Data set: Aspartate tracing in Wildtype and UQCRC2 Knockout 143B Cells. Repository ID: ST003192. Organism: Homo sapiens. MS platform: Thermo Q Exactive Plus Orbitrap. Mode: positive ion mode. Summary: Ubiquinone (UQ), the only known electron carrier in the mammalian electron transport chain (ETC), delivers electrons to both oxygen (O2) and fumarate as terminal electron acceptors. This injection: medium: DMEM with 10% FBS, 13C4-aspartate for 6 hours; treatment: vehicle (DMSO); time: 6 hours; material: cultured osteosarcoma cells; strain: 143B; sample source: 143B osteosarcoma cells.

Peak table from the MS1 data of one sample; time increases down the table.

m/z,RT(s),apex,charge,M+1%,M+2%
414.064,478,9.7e4,-,-,-
258.242,480,2.9e5,-,-,-
274.092,480,1.8e5,-,-,-
97.076,480,1.5e5,-,-,-
109.101,480,1.1e5,-,-,-
261.604,481,2.3e5,-,-,-
318.077,481,1.9e5,-,-,-
715.063,481,1.6e5,-,-,-
573.159,481,1.6e5,-,-,-
240.100,483,3.8e5,-,-,-
385.153,483,3.2e5,-,-,-
270.094,483,2.8e5,-,-,-
523.198,483,2.4e5,-,-,-
501.054,483,2.1e5,-,-,-
221.018,483,2.0e5,-,-,-
211.962,483,1.8e5,-,-,-
408.630,483,1.7e5,-,-,-
666.130,483,1.6e5,-,-,-
344.073,483,1.6e5,-,-,-
71.073,483,1.3e5,-,-,-
206.990,483,1.2e5,-,-,-
164.107,483,7.4e4,-,-,-
499.057,484,2.7e5,-,-,-
166.063,484,2.2e5,-,-,-
185.101,484,1.7e5,-,-,-
213.957,484,1.6e5,-,-,-
251.017,484,1.4e5,-,-,-
123.081,484,1.2e5,-,-,-
355.111,484,1.1e5,-,-,-
121.063,484,9.5e4,-,-,-
132.071,486,3.3e5,-,-,-
105.104,486,1.1e5,-,-,-
709.072,486,1.1e5,-,-,-
269.595,487,4.0e5,-,-,-
258.140,487,2.8e5,-,-,-
316.056,487,1.9e5,-,-,-
711.068,487,1.4e5,-,-,-
98.983,487,9.6e4,-,-,-
389.179,488,3.5e5,-,-,-
497.059,488,1.8e5,-,-,-
444.056,488,1.8e5,-,-,-
446.159,488,1.5e5,-,-,-
164.029,490,2.3e5,-,-,-
101.108,490,1.4e5,-,-,-
338.050,490,1.4e5,-,-,-
232.169,490,1.4e5,-,-,-
177.043,490,9.9e4,-,-,-
713.066,491,1.9e5,-,-,-
188.129,491,1.2e5,-,-,-
164.092,491,7.7e4,-,-,-
284.079,493,2.0e5,-,-,-
114.055,493,1.7e5,-,-,-
130.123,493,9.7e4,-,-,-
200.201,493,9.3e4,-,-,-
120.089,493,6.6e4,-,-,-
183.101,493,5.6e4,-,-,-
212.105,494,1.6e5,-,-,-
194.077,494,1.4e5,-,-,-
349.117,494,1.4e5,-,-,-
142.123,494,1.2e5,-,-,-
192.040,494,1.2e5,-,-,-
115.050,494,1.0e5,-,-,-
186.106,494,9.0e4,-,-,-
157.074,494,6.4e4,-,-,-
81.017,496,4.0e5,-,-,-
230.096,496,3.7e5,-,-,-
542.068,496,3.2e5,-,-,-
73.790,496,1.8e5,-,-,-
93.045,496,1.5e5,-,-,-
524.057,496,1.3e5,-,-,-
381.145,496,1.1e5,-,-,-
140.107,496,7.6e4,-,-,-
180.102,496,6.5e4,-,-,-
550.628,496,5.9e4,-,-,-
383.217,496,5.5e4,-,-,-
152.100,496,5.1e4,-,-,-
686.097,497,3.1e5,-,-,-
136.062,497,2.3e5,-,-,-
79.042,497,1.3e5,-,-,-
178.058,497,5.4e4,-,-,-
428.036,498,1.8e5,-,-,-
95.086,498,1.4e5,-,-,-
125.071,498,1.4e5,-,-,-
113.060,498,1.1e5,-,-,-
159.100,498,9.4e4,-,-,-
190.107,498,9.3e4,-,-,-
96.081,498,8.9e4,-,-,-
235.634,498,8.9e4,-,-,-
130.068,500,2.5e5,-,-,-
225.053,500,1.9e5,-,-,-
215.094,500,1.2e5,-,-,-
110.060,500,1.1e5,-,-,-
138.091,500,9.1e4,-,-,-
131.070,500,8.6e4,-,-,-
191.040,501,2.5e5,-,-,-
337.096,501,2.4e5,-,-,-
244.165,501,1.6e5,-,-,-
272.171,501,1.4e5,-,-,-
279.093,501,1.3e5,-,-,-
172.133,501,1.1e5,-,-,-
832.154,501,1.1e5,-,-,-
187.096,501,8.7e4,-,-,-
161.096,501,7.7e4,-,-,-
94.065,501,6.4e4,-,-,-
84.048,503,3.4e5,-,-,-
349.064,503,3.3e5,-,-,-
210.072,503,2.6e5,-,-,-
178.035,503,1.5e5,-,-,-
279.101,503,1.4e5,-,-,-
371.046,503,1.3e5,-,-,-
112.087,503,1.3e5,-,-,-
240.143,503,1.1e5,-,-,-
84.039,503,9.4e4,-,-,-
164.107,503,8.7e4,-,-,-
84.020,503,8.5e4,-,-,-
461.183,504,2.1e5,-,-,-
495.133,504,1.7e5,-,-,-
133.101,504,1.2e5,-,-,-
84.081,504,1.2e5,-,-,-
87.092,504,1.1e5,-,-,-
358.065,504,1.0e5,-,-,-
156.138,504,9.8e4,-,-,-
84.070,504,9.4e4,-,-,-
283.175,504,9.3e4,-,-,-
84.047,506,4.2e5,-,-,-
80.050,506,4.1e5,-,-,-
351.060,506,1.5e5,-,-,-
86.049,506,1.4e5,-,-,-
146.081,506,1.0e5,-,-,-
284.170,506,9.6e4,-,-,-
128.071,506,7.6e4,-,-,-
130.059,507,3.4e5,-,-,-
147.088,507,3.1e5,-,-,-
147.018,507,3.0e5,-,-,-
244.022,507,1.2e5,-,-,-
116.107,507,8.4e4,-,-,-
126.091,507,7.3e4,-,-,-
116.053,507,6.8e4,-,-,-
127.087,507,6.5e4,-,-,-
358.164,508,3.8e5,-,-,-
130.058,508,3.5e5,-,-,-
294.060,508,3.0e5,-,-,-
130.001,508,2.8e5,-,-,-
95.013,508,2.2e5,-,-,-
328.010,508,1.5e5,-,-,-
297.242,508,9.9e4,-,-,-
107.061,508,8.4e4,-,-,-
120.081,508,8.1e4,-,-,-
241.154,508,7.1e4,-,-,-
79.042,510,4.1e5,-,-,-
147.094,510,4.0e5,-,-,-
132.056,510,3.4e5,-,-,-
112.039,510,3.0e5,-,-,-
130.098,510,2.9e5,-,-,-
365.105,510,2.7e5,-,-,-
146.092,510,2.5e5,-,-,-
293.145,510,2.4e5,-,-,-
130.003,510,2.4e5,-,-,-
130.038,510,2.3e5,-,-,-
96.045,510,1.4e5,-,-,-
169.986,510,1.3e5,-,-,-
271.143,510,1.2e5,-,-,-
149.059,510,1.1e5,-,-,-
163.075,510,1.0e5,-,-,-
419.074,510,8.2e4,-,-,-
159.100,510,8.2e4,-,-,-
105.070,510,8.0e4,-,-,-
240.152,510,7.9e4,-,-,-
92.017,510,7.9e4,-,-,-
130.039,511,4.2e5,-,-,-
147.064,511,3.6e5,-,-,-
130.065,511,3.3e5,-,-,-
130.061,511,2.9e5,-,-,-
85.042,511,2.7e5,-,-,-
147.091,511,2.7e5,-,-,-
522.120,511,2.5e5,-,-,-
147.019,511,1.9e5,-,-,-
440.129,511,1.7e5,-,-,-
119.090,511,1.2e5,-,-,-
133.057,511,1.0e5,-,-,-
153.091,511,9.6e4,-,-,-
84.053,511,9.4e4,-,-,-
157.074,511,8.7e4,-,-,-
314.268,511,7.1e4,-,-,-
215.094,511,6.1e4,-,-,-
272.091,513,1.3e5,-,-,-
148.004,513,1.3e5,-,-,-
166.086,513,1.1e5,-,-,-
200.201,513,1.1e5,-,-,-
398.032,513,1.1e5,-,-,-
172.097,513,8.4e4,-,-,-
192.138,513,8.2e4,-,-,-
193.122,513,7.6e4,-,-,-
105.045,513,7.2e4,-,-,-
125.038,514,1.3e5,-,-,-
773.074,514,1.1e5,-,-,-
156.990,514,1.0e5,-,-,-
115.964,514,1.0e5,-,-,-
144.138,514,9.1e4,-,-,-
154.123,514,7.7e4,-,-,-
